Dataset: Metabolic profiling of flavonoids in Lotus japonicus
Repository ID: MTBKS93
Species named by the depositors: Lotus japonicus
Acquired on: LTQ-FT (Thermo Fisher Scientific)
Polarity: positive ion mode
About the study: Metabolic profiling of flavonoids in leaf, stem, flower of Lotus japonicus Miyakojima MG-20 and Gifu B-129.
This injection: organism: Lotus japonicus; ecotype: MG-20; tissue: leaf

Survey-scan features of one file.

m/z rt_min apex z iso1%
1123.643 56.36 4.5e4 - -
480.983 56.39 8.7e4 1 6
308.000 56.40 1.7e4 - -
1102.656 56.42 1.4e4 - -
482.981 56.44 3.8e4 - -
1361.758 56.48 1.9e4 - -
309.997 56.54 1.5e4 - -
816.966 56.55 3.0e4 - -
1119.723 56.56 1.3e4 - -
405.207 56.59 2.2e4 - -
481.985 56.60 1.8e4 - -
1123.631 56.60 1.6e4 - -
1101.652 56.62 2.4e4 - -
405.458 56.62 1.8e4 - -
304.641 56.62 1.3e4 - -
1164.617 56.63 2.8e4 - -
814.967 56.68 4.5e4 - -
540.945 56.68 3.6e4 - -
1123.628 56.68 3.4e4 - -
540.943 56.72 4.0e4 - -
812.918 56.72 2.7e4 - -
478.988 56.74 6.5e4 - -
1123.639 56.74 2.6e4 - -
405.207 56.76 2.1e4 - -
478.979 56.77 7.2e4 - -
309.995 56.77 6.7e4 - -
551.855 56.77 3.2e4 - -
818.917 56.77 2.3e4 - -
405.458 56.78 1.5e4 - -
482.984 56.82 5.1e4 - -
814.970 56.83 8.5e4 - -
